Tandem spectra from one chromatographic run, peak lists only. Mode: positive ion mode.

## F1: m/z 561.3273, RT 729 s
140.071,5.7 145.085,7.3 175.134,5.3 198.919,6.5 282.282,9.0 284.817,5.7 310.307,11.0 346.785,6.7 394.972,8.3 469.326,5.7 515.316,10.8 559.381,82.3 559.518,18.7 561.324,100.0

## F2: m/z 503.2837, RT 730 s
82.941,7.0 121.027,16.4 162.995,7.8 164.918,6.2 184.885,11.6 219.207,8.4 242.284,7.6 291.224,6.2 399.223,7.6 401.244,7.0 457.281,12.4 477.377,10.8 491.347,13.2 503.283,100.0

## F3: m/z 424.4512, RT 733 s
138.907,1.7 192.007,1.6 200.195,3.6 256.270,3.8 256.819,2.2 256.866,1.6 270.269,1.5 281.095,1.7 284.290,2.5 285.870,1.6 295.998,1.7 369.138,1.6 381.269,1.8 424.450,100.0

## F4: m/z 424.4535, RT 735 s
80.934,2.5 134.999,2.6 142.148,2.2 172.170,2.8 195.123,2.3 196.833,3.4 200.202,4.4 201.005,2.8 203.122,2.3 248.020,2.0 256.824,2.1 340.363,3.2 422.296,2.2 424.451,100.0

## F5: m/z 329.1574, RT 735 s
80.949,23.1 83.083,12.5 90.975,25.5 145.101,13.0 158.961,13.0 162.904,18.5 240.875,18.1 261.905,12.0 262.888,13.4 263.728,18.5 282.828,15.7 286.905,23.6 306.887,14.4 329.158,100.0

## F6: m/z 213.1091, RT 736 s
130.085,39.7 167.043,5.4 170.194,25.3 175.992,5.4 213.107,100.0

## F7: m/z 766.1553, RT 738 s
223.064,14.7 225.041,21.3 227.043,19.0 299.065,20.8 300.064,22.0 301.068,14.0 355.066,14.2 356.073,22.7 358.072,14.0 372.098,13.1 373.093,17.8 763.011,14.7 763.201,20.4 766.158,100.0

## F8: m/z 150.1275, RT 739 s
121.080,9.1 135.106,9.1 150.125,100.0

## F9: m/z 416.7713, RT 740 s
80.947,100.0 82.943,33.0 132.995,14.1 134.019,8.6 154.990,8.6 184.979,7.9 190.901,17.2 201.117,7.2 248.839,8.6 284.815,8.9 369.231,7.6 371.198,8.6 372.227,8.9 415.233,23.0

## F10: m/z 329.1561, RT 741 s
80.947,7.3 142.901,8.8 163.911,11.6 202.996,10.2 227.096,9.0 237.878,11.3 240.880,10.2 245.890,12.1 266.211,7.6 281.912,11.0 305.693,10.2 327.211,9.3 327.246,16.9 329.154,100.0

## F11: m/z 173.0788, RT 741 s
119.977,6.7 133.924,7.5 151.943,5.5 169.947,9.0 173.077,100.0

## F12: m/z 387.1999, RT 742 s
80.947,3.9 90.974,4.1 133.978,10.4 215.030,4.1 216.926,9.2 340.954,7.0 341.173,4.4 352.284,4.3 355.014,5.0 360.764,4.1 362.958,4.6 385.194,4.3 385.254,32.0 387.199,100.0

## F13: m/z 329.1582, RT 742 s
80.956,8.2 170.001,6.3 177.099,8.2 212.884,7.9 244.117,7.4 259.159,8.5 262.887,6.0 263.887,27.7 270.169,7.4 279.886,6.0 281.899,15.6 283.155,10.7 295.862,7.7 329.157,100.0

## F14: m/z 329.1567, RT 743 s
118.967,8.2 130.087,7.1 135.000,6.6 141.119,6.3 162.909,7.9 210.979,6.8 229.898,9.2 240.872,10.5 245.874,7.1 253.906,6.8 283.157,9.7 313.230,7.1 326.048,6.8 329.158,100.0

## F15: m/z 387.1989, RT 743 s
80.947,15.9 86.989,4.4 132.987,4.8 135.043,4.0 180.914,7.3 184.885,7.5 213.052,3.8 339.347,6.5 341.192,16.5 344.739,5.4 350.045,5.0 385.201,5.8 385.255,28.8 387.199,100.0

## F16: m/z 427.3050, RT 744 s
80.947,6.1 90.977,17.4 91.984,5.8 190.889,5.6 191.150,6.5 198.866,9.6 256.821,6.0 303.129,4.7 309.207,4.5 318.154,6.0 369.091,7.8 424.447,6.9 425.454,5.1 427.301,100.0

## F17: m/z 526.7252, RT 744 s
80.947,15.9 190.901,100.0 190.971,15.9 191.905,23.4 208.912,31.4 248.864,11.3 270.246,11.7 337.966,12.5 357.952,14.2 432.867,16.7 501.322,16.3 524.314,17.6 524.349,15.1 524.823,39.7

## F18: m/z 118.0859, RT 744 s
98.962,6.4 118.086,100.0

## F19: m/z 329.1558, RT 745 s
79.990,9.8 80.947,12.5 90.976,16.6 135.003,18.9 158.970,11.7 162.906,10.9 191.028,9.8 206.045,11.7 213.168,11.3 235.897,16.2 262.899,15.5 264.889,12.1 283.111,10.6 329.158,100.0

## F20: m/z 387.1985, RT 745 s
80.948,16.8 83.049,5.9 175.006,5.9 216.917,9.1 250.953,5.9 283.149,18.5 300.991,9.3 328.735,6.5 341.157,6.7 341.199,6.3 365.013,6.1 385.252,29.1 385.294,17.1 387.199,100.0

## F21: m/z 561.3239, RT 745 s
134.970,4.9 140.069,5.9 282.276,6.4 292.301,6.4 310.316,7.4 315.044,7.2 325.007,5.1 410.375,5.9 418.747,6.4 427.276,6.2 515.314,14.3 559.382,100.0 559.522,38.7 561.322,92.4

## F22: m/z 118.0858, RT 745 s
99.969,4.5 118.085,100.0

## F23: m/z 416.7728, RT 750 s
80.946,100.0 82.944,23.5 90.974,15.2 218.999,6.5 226.836,5.9 258.898,7.7 261.151,7.1 284.808,7.7 291.088,13.0 317.379,7.1 332.754,7.4 354.796,8.1 399.237,5.9 415.228,24.5

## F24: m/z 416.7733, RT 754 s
80.948,100.0 148.986,9.1 184.890,16.1 190.903,23.9 200.854,8.7 228.927,11.3 232.981,10.9 244.850,9.6 250.851,11.7 250.987,10.0 350.122,9.1 357.197,9.1 415.049,17.4 415.235,33.5

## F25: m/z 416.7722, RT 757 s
80.947,100.0 129.990,8.9 161.016,9.6 163.003,10.3 164.917,8.9 180.870,8.9 190.907,23.6 191.888,8.1 221.025,8.9 256.079,10.3 260.131,10.7 305.953,18.1 396.969,10.0 415.229,19.2

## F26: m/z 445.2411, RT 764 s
80.949,10.1 82.939,6.3 157.025,6.3 162.909,5.4 202.864,6.3 212.170,7.7 260.948,6.1 275.129,7.0 331.017,6.1 374.824,5.9 399.238,31.9 402.977,5.9 443.327,13.9 445.238,100.0

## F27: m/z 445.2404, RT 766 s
140.073,4.3 151.035,3.8 184.891,4.3 216.920,12.9 274.832,3.8 285.850,5.0 308.952,6.2 359.043,4.1 360.814,4.1 399.231,6.5 399.270,4.3 443.262,5.9 443.333,21.7 445.245,100.0

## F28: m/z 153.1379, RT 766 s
94.896,6.8 153.138,100.0

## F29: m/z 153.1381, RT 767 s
82.945,6.3 91.053,4.6 111.051,6.6 113.069,12.9 124.090,4.0 125.106,5.3 126.091,5.3 135.064,5.8 153.137,100.0

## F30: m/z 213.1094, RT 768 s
107.084,7.1 129.082,4.3 130.084,15.4 130.102,10.5 131.092,10.8 133.073,5.5 147.003,4.9 170.192,6.5 213.110,100.0

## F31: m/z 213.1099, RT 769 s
81.070,5.3 82.945,5.3 130.087,9.5 132.932,6.2 142.122,4.4 170.185,6.0 173.094,5.3 213.107,100.0

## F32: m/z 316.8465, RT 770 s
80.947,100.0 90.977,14.9 174.998,11.2 186.907,9.6 190.895,8.5 192.908,12.8 241.064,10.1 261.079,9.0 274.184,9.0 278.807,8.5 293.890,10.6 315.121,11.7 315.191,11.2 315.234,17.0

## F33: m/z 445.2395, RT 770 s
80.948,6.9 82.945,6.5 90.977,7.5 118.089,5.0 162.993,4.9 216.920,6.5 276.100,4.4 318.915,4.4 327.879,3.7 341.215,4.4 354.949,4.4 399.237,9.0 443.298,18.8 445.240,100.0

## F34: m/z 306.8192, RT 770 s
79.881,10.7 80.929,11.1 80.949,100.0 90.975,12.8 107.944,9.7 138.906,26.6 140.906,22.8 191.061,10.4 214.237,11.1 220.889,9.0 287.039,10.4 300.909,10.4 304.981,13.5 305.170,19.0

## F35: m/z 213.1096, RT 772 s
98.104,8.1 130.085,18.7 145.043,5.6 164.141,5.3 213.109,100.0

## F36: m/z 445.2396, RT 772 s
80.945,13.3 82.946,5.8 132.988,7.0 162.997,6.3 184.889,5.8 184.987,5.6 202.859,6.1 216.931,9.1 399.235,16.8 402.767,6.1 443.262,7.7 443.294,6.3 443.334,27.3 445.241,100.0

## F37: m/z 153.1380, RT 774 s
151.946,8.9 152.047,8.9 152.085,26.2 152.120,19.6 153.078,5.3 153.138,100.0

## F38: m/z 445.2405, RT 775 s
80.948,10.4 82.943,3.0 90.977,5.1 107.966,5.2 158.966,3.0 206.894,6.5 208.887,2.2 216.921,8.4 218.921,3.9 274.883,1.6 443.237,1.9 443.298,10.1 443.335,9.8 445.241,100.0

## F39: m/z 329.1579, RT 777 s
90.961,9.9 158.966,11.9 162.907,13.4 190.903,7.5 192.998,9.0 230.128,8.4 234.135,9.6 260.885,7.2 281.895,11.0 282.891,8.1 283.155,14.3 284.284,7.8 327.216,7.8 329.156,100.0

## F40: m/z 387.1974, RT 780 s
80.949,10.2 82.941,4.0 90.977,6.2 134.997,4.9 146.109,4.0 208.911,4.0 216.924,7.4 256.983,5.3 284.809,5.4 318.992,4.9 385.208,4.2 385.258,38.3 385.303,7.9 387.201,100.0

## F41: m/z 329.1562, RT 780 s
90.974,18.1 120.963,6.6 132.982,11.1 147.082,7.2 152.086,9.6 158.964,5.4 186.962,6.0 190.900,11.4 263.891,10.2 263.949,12.0 264.834,9.6 304.993,9.3 327.141,6.0 329.155,100.0

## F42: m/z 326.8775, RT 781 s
80.950,26.0 90.976,100.0 135.008,18.4 158.847,20.9 158.936,20.9 158.966,92.4 216.934,20.3 231.056,19.6 261.895,32.3 264.946,24.0 279.905,35.4 284.907,19.0 324.986,20.3 325.286,24.0

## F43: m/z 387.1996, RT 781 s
80.947,14.8 184.884,5.3 190.902,8.9 216.926,13.0 218.927,8.9 258.822,5.1 270.964,4.5 283.155,5.3 284.972,4.9 304.206,7.2 341.196,6.0 342.207,4.7 385.259,40.3 387.200,100.0

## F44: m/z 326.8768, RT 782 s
90.975,100.0 135.003,16.8 148.936,13.3 158.967,36.7 159.966,13.3 211.886,14.3 217.906,15.8 228.896,15.8 257.133,13.8 261.899,29.6 261.951,19.9 263.885,15.3 279.917,14.3 283.152,16.3

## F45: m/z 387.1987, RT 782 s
80.947,11.4 82.944,7.7 135.008,9.0 190.907,6.4 210.984,3.8 216.919,4.5 218.919,11.1 234.056,3.6 317.027,4.3 341.193,7.4 342.771,3.9 352.684,3.9 385.256,31.6 387.200,100.0

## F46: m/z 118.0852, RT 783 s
75.064,5.8 118.086,100.0

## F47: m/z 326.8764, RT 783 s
80.945,35.3 90.975,32.9 124.012,17.1 158.965,100.0 190.901,32.9 238.883,25.3 259.096,17.1 261.801,18.2 261.893,26.5 262.072,17.7 281.900,31.2 283.094,17.1 283.154,20.0 284.910,34.7

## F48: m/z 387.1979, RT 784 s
80.948,5.3 134.999,5.5 158.968,9.0 194.164,4.6 216.925,9.6 218.916,7.0 260.937,5.0 283.133,5.3 329.150,4.8 330.871,5.9 385.253,43.0 385.293,15.9 385.349,5.0 387.198,100.0

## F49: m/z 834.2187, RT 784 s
173.076,29.4 223.064,36.8 225.048,25.2 285.008,42.1 299.059,73.0 300.064,19.6 355.071,100.0 356.075,39.2 359.029,30.6 371.100,73.6 372.101,29.1 429.089,24.3 445.121,65.9 834.225,40.1

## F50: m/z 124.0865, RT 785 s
75.953,1.0 124.086,100.0

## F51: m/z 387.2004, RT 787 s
80.950,11.7 161.014,4.5 216.920,11.3 250.880,4.5 268.998,5.3 300.806,5.1 301.089,5.9 304.977,4.5 318.993,5.9 341.195,22.7 344.767,5.1 385.254,27.5 385.285,21.3 387.199,100.0

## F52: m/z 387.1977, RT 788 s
80.948,16.8 82.945,11.7 90.975,8.3 152.078,11.0 216.919,13.4 217.984,6.8 218.918,13.4 220.954,8.3 264.955,8.5 268.150,8.8 327.070,7.3 341.192,16.1 385.257,40.5 387.200,100.0

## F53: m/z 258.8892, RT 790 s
82.943,12.6 90.977,100.0 115.963,6.7 190.156,9.2 218.129,7.6 233.900,8.4 257.114,11.3 257.145,8.0 257.172,9.2 257.232,5.5

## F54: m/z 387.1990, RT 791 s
82.946,7.5 128.144,5.0 168.075,5.1 180.878,5.3 190.906,7.9 206.953,5.3 213.110,4.8 216.924,17.2 260.941,5.0 341.189,16.3 385.198,7.3 385.256,52.9 385.292,10.9 387.198,100.0

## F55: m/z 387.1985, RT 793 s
80.945,8.8 82.945,6.4 132.990,4.9 216.924,9.3 218.917,5.0 258.827,5.3 260.948,7.9 285.824,4.6 317.931,4.3 341.204,10.5 342.765,4.0 385.258,34.4 385.309,3.9 387.198,100.0

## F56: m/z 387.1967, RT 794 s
80.944,13.8 90.976,11.0 160.800,6.7 206.084,6.5 216.925,15.1 218.922,6.0 268.967,8.2 341.185,14.7 342.787,7.5 363.000,8.2 385.154,6.0 385.209,15.1 385.257,44.0 387.201,100.0

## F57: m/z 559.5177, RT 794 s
135.001,4.6 218.923,5.6 226.948,4.6 257.151,3.0 342.775,3.7 420.881,3.9 457.270,3.6 490.788,3.2 508.363,3.8 512.919,3.5 515.321,6.3 554.766,2.8 556.385,8.4 559.519,100.0

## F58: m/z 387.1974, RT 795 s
80.947,9.2 133.998,7.9 152.106,6.7 176.996,7.2 182.151,6.9 216.922,20.5 217.071,6.7 218.915,6.2 341.193,7.2 348.156,6.4 385.216,8.2 385.257,45.3 385.298,7.2 387.200,100.0

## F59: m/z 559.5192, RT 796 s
135.002,5.0 158.961,2.9 162.053,2.7 216.921,7.8 226.948,3.0 284.910,3.4 308.916,3.0 312.019,2.6 515.337,3.8 516.318,3.2 524.068,3.0 556.355,2.9 557.398,3.2 559.516,100.0

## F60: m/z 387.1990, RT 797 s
80.947,16.6 90.970,4.6 170.029,3.9 184.979,3.9 185.891,5.9 190.783,5.0 190.900,6.1 216.919,7.2 283.155,16.0 320.939,4.2 342.199,4.4 384.276,5.0 385.258,37.2 387.200,100.0

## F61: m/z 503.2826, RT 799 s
115.966,5.6 165.891,8.9 208.144,6.1 215.109,6.1 216.921,10.8 233.058,5.4 270.975,9.1 298.927,5.4 357.198,6.5 400.745,6.1 458.292,8.0 501.329,16.1 501.400,6.7 503.283,100.0

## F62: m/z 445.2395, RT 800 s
80.949,10.1 90.978,7.7 132.984,6.0 196.098,5.7 216.923,10.4 341.189,5.9 374.941,5.4 384.082,7.2 399.218,7.2 443.293,9.8 443.339,15.5 443.393,6.9 443.428,5.5 445.238,100.0

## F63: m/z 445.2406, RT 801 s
80.945,10.6 82.941,6.0 90.978,7.0 107.964,9.6 206.894,9.6 216.916,10.6 218.093,9.1 218.918,11.1 242.940,7.4 399.234,17.4 400.232,11.5 404.973,6.4 443.333,10.2 445.241,100.0

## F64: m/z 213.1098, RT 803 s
96.920,4.9 97.097,7.8 124.034,7.6 130.091,19.9 133.934,5.7 153.165,6.7 213.109,100.0

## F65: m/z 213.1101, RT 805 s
111.117,7.4 130.086,34.7 170.188,4.1 213.112,100.0

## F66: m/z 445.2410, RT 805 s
80.947,18.4 90.977,5.3 158.959,6.9 206.893,6.0 239.028,4.5 291.084,4.5 312.203,7.1 320.009,7.8 341.197,13.5 375.218,7.5 399.236,13.5 443.286,12.4 443.337,14.6 445.243,100.0

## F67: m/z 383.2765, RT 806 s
80.946,5.2 82.947,7.7 103.881,14.9 216.924,17.4 218.081,6.1 233.185,10.5 245.004,7.4 250.950,7.7 254.978,6.9 263.180,6.9 266.982,5.8 338.332,10.7 360.978,7.4 383.277,100.0

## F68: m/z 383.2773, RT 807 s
80.947,25.8 82.946,18.3 157.029,8.6 198.858,6.7 200.987,7.1 216.931,23.9 217.068,9.0 241.090,10.1 248.078,7.8 249.066,10.1 313.043,9.0 341.163,6.3 380.986,7.5 383.277,100.0

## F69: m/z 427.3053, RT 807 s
90.974,16.6 140.069,5.0 162.991,4.3 187.033,6.7 208.891,4.5 226.945,5.8 240.926,4.1 258.884,4.1 260.961,6.0 300.976,6.2 424.828,4.3 425.236,4.3 425.289,5.0 427.300,100.0

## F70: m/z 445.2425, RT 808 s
80.948,9.1 90.977,12.9 133.099,5.9 135.006,7.3 184.889,5.4 216.928,7.5 240.849,5.4 399.232,20.2 400.245,8.4 409.170,5.1 419.709,5.6 443.293,7.3 443.334,7.7 445.242,100.0

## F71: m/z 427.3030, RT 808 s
80.948,15.1 82.937,4.6 90.976,12.6 134.996,7.5 163.108,4.7 184.885,6.7 189.031,4.4 235.890,5.3 256.818,4.7 308.952,5.3 329.730,7.4 338.054,4.4 358.964,4.9 427.304,100.0

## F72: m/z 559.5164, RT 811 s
80.947,7.6 90.973,4.1 158.962,4.4 163.003,3.7 226.951,6.7 347.813,3.9 358.280,4.2 422.885,3.6 433.005,3.5 478.948,3.6 478.996,3.9 515.320,9.1 516.822,4.1 559.516,100.0

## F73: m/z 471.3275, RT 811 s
82.944,3.6 138.907,9.5 216.919,4.9 232.870,5.5 238.954,3.6 285.083,3.4 293.908,3.4 306.819,5.1 307.053,3.6 356.994,3.7 414.056,4.3 468.330,3.9 469.274,6.8 471.329,100.0

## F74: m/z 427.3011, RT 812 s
80.948,12.7 82.944,14.1 90.976,27.3 128.937,7.2 158.962,13.2 184.884,9.0 190.901,5.8 198.860,6.0 226.956,8.8 276.900,6.0 379.823,12.3 383.975,8.3 408.973,6.0 427.306,100.0

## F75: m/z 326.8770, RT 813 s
82.946,24.8 90.977,100.0 125.129,17.8 153.050,12.9 158.962,86.1 190.899,15.3 208.899,15.8 212.884,13.4 217.893,12.9 228.893,13.4 238.878,18.8 253.902,19.8 261.895,26.7 280.032,16.3

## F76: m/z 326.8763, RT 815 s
90.976,100.0 92.980,12.6 135.045,15.5 158.962,88.3 182.001,12.1 186.988,13.1 206.891,10.7 208.896,15.5 258.948,16.0 259.897,15.5 263.892,12.6 267.292,11.2 279.900,61.2 281.905,12.6

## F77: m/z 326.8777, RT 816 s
80.947,29.5 90.975,100.0 135.000,22.7 139.113,21.0 157.996,18.8 158.964,60.2 190.965,29.0 243.878,30.1 260.953,18.8 261.899,31.2 263.892,22.7 269.133,21.6 279.913,26.7 325.336,34.1

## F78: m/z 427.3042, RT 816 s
90.977,13.8 167.120,4.8 184.888,7.3 190.905,5.9 200.865,5.5 226.949,19.2 270.977,4.8 298.858,4.7 313.146,5.2 335.835,5.5 384.033,6.2 425.208,7.4 425.304,8.3 427.305,100.0

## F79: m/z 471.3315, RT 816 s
82.944,5.3 90.981,6.2 132.983,5.4 135.000,4.3 147.009,4.3 184.889,5.4 216.919,6.4 218.910,5.1 264.853,5.9 306.822,6.2 352.910,4.6 428.263,4.6 469.370,5.6 471.332,100.0

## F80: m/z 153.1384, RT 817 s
152.073,6.1 152.118,12.3 153.088,16.4 153.105,15.7 153.138,100.0 153.172,2.9

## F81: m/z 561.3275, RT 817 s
90.980,5.5 184.888,3.8 280.145,3.3 304.978,3.2 310.317,4.3 311.323,4.1 422.897,3.1 457.282,5.8 515.323,5.9 536.922,3.5 559.297,3.6 559.383,75.4 559.516,100.0 561.324,49.4

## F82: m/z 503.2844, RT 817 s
132.989,8.0 216.923,15.5 254.043,5.0 268.961,5.2 296.990,5.9 346.879,4.8 388.859,5.5 399.203,4.8 399.236,5.3 412.281,5.3 457.271,15.5 501.325,20.3 501.386,6.9 503.282,100.0

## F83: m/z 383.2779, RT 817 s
80.950,19.6 82.943,37.5 90.978,17.1 184.893,11.4 216.924,51.4 239.915,9.8 287.878,11.4 318.124,13.1 323.023,13.1 334.990,10.6 339.336,9.8 341.127,10.6 381.153,12.2 383.275,100.0

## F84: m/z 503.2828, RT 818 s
78.976,5.0 80.947,12.9 90.975,10.7 132.986,11.5 165.926,10.2 184.886,6.0 216.925,14.2 268.849,4.8 274.886,5.0 336.834,5.6 399.240,8.3 457.280,17.8 501.346,9.0 503.281,100.0

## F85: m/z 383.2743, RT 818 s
80.948,6.4 126.030,6.2 183.103,8.4 191.011,5.9 216.917,9.5 241.090,6.4 245.113,6.7 312.976,6.4 320.850,6.4 341.076,7.8 341.211,8.1 344.951,7.0 381.232,8.1 383.276,100.0

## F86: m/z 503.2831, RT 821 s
158.963,5.5 172.075,6.2 184.886,6.9 189.027,6.4 216.920,13.1 218.904,6.4 245.929,5.5 353.234,6.9 399.231,5.7 457.281,9.8 500.295,5.9 501.340,9.1 501.394,5.9 503.281,100.0

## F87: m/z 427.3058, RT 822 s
80.946,6.8 90.977,28.5 135.001,7.7 170.036,5.0 188.906,5.2 190.901,7.3 226.949,16.0 258.951,4.6 260.964,5.0 359.010,4.8 385.110,5.2 410.269,5.7 425.198,4.6 427.306,100.0

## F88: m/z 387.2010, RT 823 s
80.947,28.2 96.922,7.2 133.098,6.5 134.993,8.5 191.975,6.7 218.918,16.8 258.936,9.4 321.211,5.4 337.018,8.5 341.192,20.4 342.770,8.7 385.258,42.1 385.303,11.9 387.201,100.0

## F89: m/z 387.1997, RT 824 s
82.946,6.0 90.972,6.0 131.037,4.8 158.964,5.8 190.904,6.2 211.039,5.2 216.921,14.6 218.922,12.3 218.997,5.6 317.030,6.0 341.193,10.8 385.195,6.9 385.256,50.5 387.199,100.0

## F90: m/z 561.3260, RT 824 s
90.975,3.7 137.098,2.8 162.997,4.6 184.891,2.9 226.948,4.4 254.979,2.8 273.101,3.9 479.968,3.3 504.816,2.9 515.313,6.4 559.300,5.0 559.379,50.0 559.517,100.0 561.324,66.8

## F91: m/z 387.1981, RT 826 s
80.933,5.5 80.945,8.3 82.943,10.2 90.975,21.0 120.991,5.3 207.096,5.1 216.920,11.4 218.990,4.7 220.935,4.9 254.994,4.7 341.189,10.4 385.253,63.1 385.319,6.8 387.202,100.0

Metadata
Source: Mus musculus
Acquired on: Bruker impact HD (Q-TOF)
Sample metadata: time: embryonic day 17.5
Dataset: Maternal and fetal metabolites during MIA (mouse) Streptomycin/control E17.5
